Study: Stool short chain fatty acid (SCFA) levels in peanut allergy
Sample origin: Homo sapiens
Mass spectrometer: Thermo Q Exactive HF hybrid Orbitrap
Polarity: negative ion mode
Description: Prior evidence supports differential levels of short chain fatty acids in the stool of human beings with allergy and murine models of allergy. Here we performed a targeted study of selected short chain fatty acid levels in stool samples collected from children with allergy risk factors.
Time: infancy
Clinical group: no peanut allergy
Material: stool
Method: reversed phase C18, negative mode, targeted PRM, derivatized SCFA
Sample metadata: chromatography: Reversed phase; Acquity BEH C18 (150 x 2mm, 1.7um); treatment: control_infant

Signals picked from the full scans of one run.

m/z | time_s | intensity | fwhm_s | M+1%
372.998 | 439 | 7.3e3 | 4 | -
191.045 | 439 | 6.1e3 | 4 | -
236.759 | 439 | 6.1e3 | 6 | -
180.923 | 439 | 4.8e3 | 3 | -
169.050 | 439 | 4.0e3 | 13 | -
159.886 | 439 | 3.9e3 | 5 | -
235.049 | 440 | 1.3e4 | 3 | -
312.084 | 440 | 1.2e4 | 4 | -
384.014 | 440 | 6.8e3 | 5 | -
365.889 | 440 | 6.4e3 | 4 | -
374.006 | 440 | 5.7e3 | 5 | -
293.039 | 440 | 4.9e3 | 1 | -
390.943 | 440 | 4.7e3 | 3 | -
340.886 | 440 | 4.5e3 | 10 | -
381.068 | 440 | 4.0e3 | 3 | -
215.868 | 440 | 1.6e4 | 64 | -
310.157 | 440 | 1.1e4 | 3 | -
339.908 | 440 | 9.1e3 | 16 | -
368.003 | 440 | 8.9e3 | 4 | -
179.045 | 440 | 7.6e3 | 3 | -
400.972 | 440 | 6.0e3 | 4 | -
187.934 | 440 | 5.1e3 | 47 | -
367.972 | 440 | 5.0e3 | 3 | -
248.031 | 440 | 4.3e3 | 1 | -
196.885 | 440 | 4.1e3 | 5 | -
357.975 | 440 | 4.0e3 | 3 | -
208.934 | 440 | 2.3e4 | 74 | -
232.764 | 440 | 2.1e4 | 6 | -
478.988 | 440 | 2.0e4 | 4 | -
230.766 | 440 | 1.9e4 | 6 | -
325.862 | 440 | 9.2e3 | 64 | -
352.872 | 440 | 6.5e3 | 19 | -
294.110 | 440 | 6.3e3 | 2 | -
337.889 | 440 | 6.1e3 | 63 | -
180.812 | 440 | 5.3e3 | 13 | -
322.893 | 440 | 4.8e3 | 18 | -
205.011 | 440 | 4.0e3 | 19 | -
329.143 | 441 | 1.8e4 | 15 | 28
364.055 | 441 | 1.2e4 | 4 | -
157.871 | 441 | 8.4e3 | 2 | -
377.844 | 441 | 4.1e3 | 31 | -
285.927 | 441 | 4.0e3 | 2 | -
224.913 | 441 | 3.8e3 | 3 | -
305.055 | 441 | 8.5e3 | 4 | -
180.923 | 441 | 5.7e3 | 18 | -
166.942 | 441 | 4.8e3 | 12 | -
325.906 | 441 | 4.7e3 | 49 | -
161.893 | 441 | 4.3e3 | 46 | -
296.021 | 441 | 9.3e3 | 2 | -
248.887 | 441 | 5.3e3 | 27 | -
374.037 | 441 | 4.9e3 | 3 | -
320.886 | 441 | 4.4e3 | 15 | -
300.074 | 441 | 1.0e4 | 2 | -
187.888 | 441 | 5.5e3 | 62 | -
365.849 | 441 | 4.0e3 | 4 | -
199.921 | 442 | 1.4e4 | 67 | -
235.990 | 442 | 9.4e3 | 3 | -
456.191 | 442 | 8.6e3 | 3 | -
297.901 | 442 | 8.1e3 | 65 | -
174.996 | 442 | 7.3e3 | 8 | -
483.209 | 442 | 6.9e3 | 3 | -
203.147 | 442 | 6.3e3 | 4 | -
265.999 | 442 | 5.9e3 | 2 | -
181.015 | 442 | 5.8e3 | 3 | -
417.925 | 442 | 5.5e3 | 41 | -
298.887 | 442 | 5.3e3 | 38 | -
219.950 | 442 | 4.8e3 | 35 | -
466.219 | 442 | 4.6e3 | 2 | -
334.880 | 442 | 3.9e3 | 6 | -
216.918 | 442 | 3.7e3 | 4 | -
274.960 | 442 | 4.2e3 | 10 | -
171.019 | 442 | 3.7e3 | 3 | -
386.862 | 442 | 4.0e3 | 2 | -
393.849 | 443 | 4.3e3 | 3 | -
255.882 | 443 | 3.7e3 | 4 | -
399.920 | 443 | 1.2e4 | 65 | -
229.144 | 443 | 5.1e3 | 38 | -
340.886 | 443 | 4.4e3 | 31 | -
291.874 | 443 | 3.8e3 | 6 | -
257.908 | 443 | 3.8e3 | 4 | -
396.208 | 444 | 3.9e3 | 2 | -
226.900 | 444 | 3.8e3 | 13 | -
359.140 | 444 | 1.6e4 | 4 | -
393.035 | 444 | 8.7e3 | 4 | -
395.033 | 444 | 6.3e3 | 3 | -
314.851 | 444 | 5.0e3 | 34 | -
420.860 | 444 | 4.7e3 | 9 | -
444.891 | 444 | 4.5e3 | 15 | -
264.909 | 444 | 3.7e3 | 3 | -
244.888 | 445 | 4.0e3 | 33 | -
155.930 | 445 | 3.8e3 | 3 | -
364.132 | 445 | 9.3e3 | 4 | -
163.039 | 445 | 4.2e3 | 6 | -
332.121 | 445 | 1.3e4 | 4 | -
334.118 | 445 | 4.5e3 | 2 | -
355.893 | 445 | 4.5e3 | 14 | -
242.874 | 445 | 4.6e3 | 6 | -
361.872 | 446 | 1.4e4 | 67 | -
157.871 | 446 | 7.5e3 | 6 | -
223.902 | 446 | 7.2e3 | 64 | -
302.899 | 446 | 1.1e4 | 66 | -
411.893 | 446 | 5.8e3 | 64 | -
387.115 | 446 | 4.5e3 | 9 | -
286.970 | 446 | 4.0e3 | 8 | -
287.912 | 446 | 3.9e3 | 5 | -
264.063 | 446 | 5.3e3 | 2 | -
340.022 | 447 | 1.2e4 | 3 | -
378.055 | 447 | 8.0e3 | 2 | -
293.126 | 447 | 4.0e3 | 3 | -
453.286 | 447 | 7.7e3 | 3 | -
492.806 | 447 | 3.7e3 | 3 | -
367.043 | 447 | 1.5e4 | 3 | -
154.014 | 447 | 3.7e3 | 8 | -
235.861 | 448 | 9.4e3 | 4 | -
276.922 | 448 | 4.1e3 | 7 | -
208.960 | 448 | 3.8e3 | 8 | -
310.104 | 448 | 9.8e3 | 2 | -
219.931 | 448 | 3.9e3 | 23 | -
328.116 | 449 | 4.1e3 | 1 | -
168.923 | 449 | 3.8e3 | 6 | -
178.025 | 449 | 2.4e4 | 3 | -
218.970 | 449 | 4.0e3 | 6 | -
324.045 | 449 | 3.9e3 | 2 | -
166.014 | 449 | 1.1e4 | 4 | -
154.973 | 449 | 8.3e3 | 38 | -
299.026 | 449 | 5.6e3 | 2 | -
235.990 | 449 | 9.8e3 | 4 | -
325.098 | 449 | 8.1e3 | 3 | -
439.090 | 449 | 4.8e3 | 2 | -
156.915 | 450 | 4.1e3 | 12 | -
218.934 | 450 | 3.9e3 | 3 | -
375.844 | 450 | 3.8e3 | 9 | -
328.061 | 450 | 1.3e4 | 2 | -
259.119 | 450 | 5.7e3 | 23 | -
356.888 | 450 | 4.0e3 | 4 | -
174.996 | 450 | 7.4e3 | 4 | -
307.875 | 450 | 4.5e3 | 12 | -
363.043 | 450 | 4.2e3 | 2 | -
327.881 | 450 | 3.7e3 | 2 | -
321.192 | 451 | 2.4e4 | 18 | 18
227.966 | 451 | 7.5e3 | 63 | -
196.975 | 451 | 7.3e3 | 41 | -
321.942 | 451 | 6.3e3 | 44 | -
181.015 | 451 | 5.0e3 | 4 | -
351.131 | 451 | 4.2e3 | 2 | -
309.856 | 451 | 7.9e3 | 65 | -
163.896 | 451 | 7.6e3 | 63 | -
436.877 | 451 | 7.3e3 | 65 | -
324.942 | 451 | 4.5e3 | 28 | -
180.812 | 451 | 4.4e3 | 7 | -
383.982 | 452 | 1.3e4 | 3 | -
376.163 | 452 | 4.7e3 | 1 | -
278.921 | 452 | 4.3e3 | 11 | -
241.892 | 452 | 1.8e4 | 67 | -
273.923 | 452 | 5.2e3 | 32 | -
160.935 | 452 | 3.8e3 | 10 | -
386.969 | 452 | 3.8e3 | 1 | -
344.042 | 453 | 6.4e3 | 3 | -
404.019 | 453 | 5.1e3 | 3 | -
477.011 | 453 | 1.7e4 | 3 | 20
384.060 | 453 | 6.4e3 | 3 | -
204.041 | 453 | 5.9e3 | 5 | -
205.011 | 453 | 5.4e3 | 9 | -
236.759 | 453 | 4.7e3 | 3 | -
332.089 | 453 | 2.1e4 | 3 | 21
287.081 | 453 | 1.6e4 | 3 | -
422.058 | 453 | 1.3e4 | 3 | -
385.980 | 453 | 9.8e3 | 3 | -
390.048 | 453 | 5.4e3 | 2 | -
243.124 | 453 | 4.9e3 | 29 | -
284.068 | 453 | 4.6e3 | 3 | -
242.874 | 453 | 4.1e3 | 10 | -
379.922 | 453 | 4.0e3 | 14 | -
384.051 | 453 | 3.9e3 | 2 | -
498.993 | 453 | 3.9e3 | 1 | -
382.974 | 453 | 2.1e4 | 4 | -
384.972 | 453 | 1.5e4 | 4 | -
235.990 | 453 | 9.2e3 | 3 | -
157.871 | 453 | 7.4e3 | 12 | -
174.996 | 453 | 7.1e3 | 3 | -
246.936 | 453 | 6.6e3 | 6 | -
166.926 | 453 | 6.4e3 | 29 | -
181.016 | 453 | 5.4e3 | 3 | -
370.045 | 453 | 3.7e3 | 2 | -
155.930 | 454 | 4.5e3 | 9 | -
444.891 | 454 | 4.2e3 | 31 | -
227.981 | 454 | 4.0e3 | 2 | -
196.024 | 454 | 2.6e4 | 2 | -
257.908 | 454 | 4.6e3 | 8 | -
213.113 | 454 | 4.2e3 | 9 | -
273.134 | 454 | 4.2e3 | 19 | -
368.890 | 454 | 1.2e4 | 67 | -
445.122 | 454 | 4.6e3 | 2 | -
492.805 | 454 | 3.9e3 | 16 | -
216.853 | 454 | 3.7e3 | 3 | -
203.147 | 455 | 1.2e4 | 3 | -
244.948 | 455 | 5.2e3 | 40 | -
208.036 | 455 | 1.2e4 | 3 | -
356.888 | 455 | 4.5e3 | 29 | -
156.915 | 456 | 4.4e3 | 5 | -
